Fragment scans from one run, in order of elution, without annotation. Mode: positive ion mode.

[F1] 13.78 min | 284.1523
low abundance, below 10%	238.0864 240.1025 239.0943 252.1023 268.1213 253.1103 270.1030 121.0892 109.0893 188.0712
less abundant, 10-30%	255.1131
abundant, above 30% of base peak	284.1524 270.1367 269.1291

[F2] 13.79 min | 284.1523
low abundance, below 10%	238.0869 240.1020 253.1106 239.0941 252.1029 268.1209
less abundant, 10-30%	255.1129
abundant, above 30% of base peak	270.1367 284.1523 269.1290

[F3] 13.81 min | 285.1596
low abundance, below 10%	271.1397 255.1130 238.0865
less abundant, 10-30%	269.1289 283.1446
abundant, above 30% of base peak	270.1365 285.1595

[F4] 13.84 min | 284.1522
low abundance, below 10%	238.0867 240.1027 253.1105 252.1029 239.0943 268.1210
less abundant, 10-30%	255.1128
abundant, above 30% of base peak	270.1366 284.1522 269.1288

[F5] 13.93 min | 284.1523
low abundance, below 10%	255.1128 266.0851 165.0785 268.1214 238.0871
less abundant, 10-30%	269.1288
abundant, above 30% of base peak	270.1367 284.1520

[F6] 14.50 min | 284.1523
low abundance, below 10%	238.0860 240.1026 252.1025 253.1103 268.1216 239.0940 270.1036
less abundant, 10-30%	255.1126
abundant, above 30% of base peak	284.1524 270.1367 269.1288

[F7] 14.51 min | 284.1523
low abundance, below 10%	238.0871 240.1023 252.1024 253.1104 268.1213 239.0941
less abundant, 10-30%	255.1129
abundant, above 30% of base peak	270.1367 284.1523 269.1290

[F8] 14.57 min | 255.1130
low abundance, below 10%	236.0203 210.1155 240.0893 184.1132 196.1002 177.0565 176.0531 227.0965
less abundant, 10-30%	238.0156
abundant, above 30% of base peak	255.1133 237.0233

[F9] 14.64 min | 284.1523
low abundance, below 10%	238.0869 240.1019 268.1211 239.0942 253.1100 270.1032 99.0446 167.9940
less abundant, 10-30%	255.1126
abundant, above 30% of base peak	270.1366 284.1523 269.1289

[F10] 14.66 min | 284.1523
low abundance, below 10%	238.0865 167.9940 268.1213 240.1025 253.1107 99.0447
less abundant, 10-30%	255.1128
abundant, above 30% of base peak	270.1366 284.1523 269.1288

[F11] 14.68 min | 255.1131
low abundance, below 10%	210.1153 240.0897 184.1125 196.1002 176.0537 177.0565 228.1027 123.0811 227.0934
less abundant, 10-30%	238.0156 236.0203
abundant, above 30% of base peak	255.1133 237.0233

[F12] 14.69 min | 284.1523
low abundance, below 10%	238.0871 240.1022 268.1216 253.1095 252.1026 239.0946
less abundant, 10-30%	255.1128
abundant, above 30% of base peak	270.1366 284.1523 269.1289

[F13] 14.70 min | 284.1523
low abundance, below 10%	255.1131 238.0865 268.1211 240.1024 167.9941 252.1026 99.0447 239.0943
abundant, above 30% of base peak	270.1367 284.1523 269.1290

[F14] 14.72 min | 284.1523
low abundance, below 10%	238.0864 167.9940 240.1026 268.1213 99.0448 239.0943 253.1100 270.1030 188.0711 252.1023
less abundant, 10-30%	255.1128
abundant, above 30% of base peak	270.1367 284.1524 269.1289

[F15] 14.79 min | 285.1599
low abundance, below 10%	283.1446 255.1129 238.0868 239.0944
less abundant, 10-30%	269.1288 271.1397
abundant, above 30% of base peak	270.1365 285.1596

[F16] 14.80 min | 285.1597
low abundance, below 10%	255.1131 238.0866
less abundant, 10-30%	269.1288 283.1445 271.1396
abundant, above 30% of base peak	270.1364 285.1593

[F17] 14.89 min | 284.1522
low abundance, below 10%	167.9940 99.0449 240.1027 268.1212 238.0867 254.0814 252.1022 253.1107 188.0711 239.0943
less abundant, 10-30%	255.1127 57.0714
abundant, above 30% of base peak	270.1367 284.1524 269.1291

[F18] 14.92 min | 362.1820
low abundance, below 10%	204.0882 57.0707 59.9909 293.1444
less abundant, 10-30%	116.0534
abundant, above 30% of base peak	71.0500 292.1406 172.1158 274.1300

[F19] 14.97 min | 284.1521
low abundance, below 10%	255.1129 57.0713 167.9941 99.0446 238.0868 71.0500 239.0950 240.1026 253.1103 252.1024 109.0894
abundant, above 30% of base peak	270.1367 284.1524 269.1290

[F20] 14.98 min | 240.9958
abundant, above 30% of base peak	88.0222 119.9941

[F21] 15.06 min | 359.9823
less abundant, 10-30%	119.9941
abundant, above 30% of base peak	151.9661 88.0223

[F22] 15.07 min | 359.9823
less abundant, 10-30%	119.9942
abundant, above 30% of base peak	151.9661 88.0223

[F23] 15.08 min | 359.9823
less abundant, 10-30%	119.9941
abundant, above 30% of base peak	151.9661 88.0223

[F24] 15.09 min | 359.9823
less abundant, 10-30%	119.9941
abundant, above 30% of base peak	151.9661 88.0223

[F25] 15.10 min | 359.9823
less abundant, 10-30%	119.9942
abundant, above 30% of base peak	151.9661 88.0223

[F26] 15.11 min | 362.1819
low abundance, below 10%	204.0880 88.0222 293.1436 57.0709 153.9620 151.9661
less abundant, 10-30%	116.0534
abundant, above 30% of base peak	71.0500 292.1406 172.1159 274.1299

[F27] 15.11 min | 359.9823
less abundant, 10-30%	119.9942
abundant, above 30% of base peak	151.9661 88.0223

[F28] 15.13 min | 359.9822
less abundant, 10-30%	119.9941
abundant, above 30% of base peak	151.9661 88.0223

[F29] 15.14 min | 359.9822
less abundant, 10-30%	119.9942
abundant, above 30% of base peak	151.9661 88.0223

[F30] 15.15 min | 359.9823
less abundant, 10-30%	119.9941
abundant, above 30% of base peak	151.9660 88.0223

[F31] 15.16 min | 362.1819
low abundance, below 10%	88.0223 204.0875 153.9615 293.1442 151.9661 275.1324 59.9911
less abundant, 10-30%	116.0534
abundant, above 30% of base peak	292.1405 71.0500 172.1158 274.1299

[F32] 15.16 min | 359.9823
less abundant, 10-30%	119.9940
abundant, above 30% of base peak	151.9661 88.0223

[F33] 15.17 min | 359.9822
less abundant, 10-30%	119.9940
abundant, above 30% of base peak	151.9661 88.0223

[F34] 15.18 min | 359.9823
less abundant, 10-30%	119.9941
abundant, above 30% of base peak	151.9661 88.0223

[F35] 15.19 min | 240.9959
low abundance, below 10%	152.0532
abundant, above 30% of base peak	88.0223 119.9941

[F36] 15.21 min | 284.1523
low abundance, below 10%	240.1017
less abundant, 10-30%	255.1129
abundant, above 30% of base peak	270.1367 284.1525 269.1290

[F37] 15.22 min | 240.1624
low abundance, below 10%	226.1468 225.1391
abundant, above 30% of base peak	240.1625 88.0222 119.9941

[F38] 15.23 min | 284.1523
low abundance, below 10%	167.9939 255.1138 99.0465 254.0821 268.1212
less abundant, 10-30%	269.1289 270.1015
abundant, above 30% of base peak	270.1366 284.1522

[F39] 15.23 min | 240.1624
less abundant, 10-30%	240.1625
abundant, above 30% of base peak	88.0223 119.9941

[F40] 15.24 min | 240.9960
abundant, above 30% of base peak	88.0223 119.9941

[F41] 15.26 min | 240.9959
abundant, above 30% of base peak	88.0223 119.9941

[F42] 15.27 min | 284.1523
low abundance, below 10%	167.9941 99.0448 238.0876 240.1022 270.1029 252.1030
less abundant, 10-30%	255.1130
abundant, above 30% of base peak	270.1367 284.1524 269.1290

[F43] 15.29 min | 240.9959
low abundance, below 10%	152.0533
abundant, above 30% of base peak	88.0223 119.9941

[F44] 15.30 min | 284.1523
low abundance, below 10%	167.9939 99.0447 238.0872 240.1020 253.1104 239.0944 252.1019
less abundant, 10-30%	255.1131
abundant, above 30% of base peak	270.1366 284.1523 269.1289

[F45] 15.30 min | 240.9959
low abundance, below 10%	152.0531
abundant, above 30% of base peak	88.0223 119.9941

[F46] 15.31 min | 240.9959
low abundance, below 10%	152.0533
abundant, above 30% of base peak	88.0223 119.9941

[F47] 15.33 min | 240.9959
low abundance, below 10%	152.0534
abundant, above 30% of base peak	88.0223 119.9941

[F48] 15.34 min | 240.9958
low abundance, below 10%	152.0530
abundant, above 30% of base peak	88.0223 119.9941

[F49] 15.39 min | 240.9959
low abundance, below 10%	152.0531
abundant, above 30% of base peak	88.0223 119.9942

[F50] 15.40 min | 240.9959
low abundance, below 10%	152.0532
abundant, above 30% of base peak	88.0222 119.9941

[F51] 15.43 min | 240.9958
low abundance, below 10%	152.0530
abundant, above 30% of base peak	88.0223 119.9941

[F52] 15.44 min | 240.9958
low abundance, below 10%	152.0532
abundant, above 30% of base peak	88.0223 119.9942

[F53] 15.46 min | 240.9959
low abundance, below 10%	152.0531
abundant, above 30% of base peak	88.0222 119.9941

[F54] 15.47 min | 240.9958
low abundance, below 10%	152.0531
abundant, above 30% of base peak	88.0223 119.9941

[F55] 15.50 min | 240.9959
low abundance, below 10%	152.0532
abundant, above 30% of base peak	88.0223 119.9941

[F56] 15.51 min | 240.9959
low abundance, below 10%	152.0530
abundant, above 30% of base peak	88.0223 119.9941

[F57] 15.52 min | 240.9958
low abundance, below 10%	152.0532
abundant, above 30% of base peak	88.0222 119.9941

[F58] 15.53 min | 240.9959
low abundance, below 10%	152.0532
abundant, above 30% of base peak	88.0223 119.9941

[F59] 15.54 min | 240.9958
low abundance, below 10%	152.0530
abundant, above 30% of base peak	88.0223 119.9941

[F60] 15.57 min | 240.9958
low abundance, below 10%	152.0531
abundant, above 30% of base peak	88.0223 119.9941

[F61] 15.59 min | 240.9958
low abundance, below 10%	152.0531
abundant, above 30% of base peak	88.0223 119.9941

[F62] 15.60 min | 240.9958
low abundance, below 10%	152.0532
abundant, above 30% of base peak	88.0223 119.9942

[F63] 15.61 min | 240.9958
low abundance, below 10%	152.0533
abundant, above 30% of base peak	88.0223 119.9942

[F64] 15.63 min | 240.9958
low abundance, below 10%	152.0533
abundant, above 30% of base peak	88.0223 119.9941

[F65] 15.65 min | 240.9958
low abundance, below 10%	152.0533
abundant, above 30% of base peak	88.0223 119.9941

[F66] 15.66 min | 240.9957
low abundance, below 10%	152.0533
abundant, above 30% of base peak	88.0223 119.9942

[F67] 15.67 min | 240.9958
low abundance, below 10%	152.0532
abundant, above 30% of base peak	88.0222 119.9941

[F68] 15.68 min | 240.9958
low abundance, below 10%	152.0532
abundant, above 30% of base peak	88.0223 119.9941

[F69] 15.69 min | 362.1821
low abundance, below 10%	204.0883 293.1435 57.0706 275.1329
less abundant, 10-30%	116.0534
abundant, above 30% of base peak	71.0500 292.1405 172.1158 274.1299

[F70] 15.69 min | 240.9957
low abundance, below 10%	152.0531
abundant, above 30% of base peak	88.0223 119.9941

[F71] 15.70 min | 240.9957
low abundance, below 10%	152.0532
abundant, above 30% of base peak	88.0223 119.9941

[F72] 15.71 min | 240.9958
low abundance, below 10%	152.0533
abundant, above 30% of base peak	88.0223 119.9941

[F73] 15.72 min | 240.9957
low abundance, below 10%	152.0531
abundant, above 30% of base peak	88.0223 119.9941

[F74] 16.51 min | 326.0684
low abundance, below 10%	239.0195 256.0266
less abundant, 10-30%	236.0203 72.0533
abundant, above 30% of base peak	71.0500 238.0158 237.0235

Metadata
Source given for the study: environmental samples
Study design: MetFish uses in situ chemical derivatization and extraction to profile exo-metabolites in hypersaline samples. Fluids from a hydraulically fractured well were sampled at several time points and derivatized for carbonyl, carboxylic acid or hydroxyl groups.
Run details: method: hydroxyl derivatization
Data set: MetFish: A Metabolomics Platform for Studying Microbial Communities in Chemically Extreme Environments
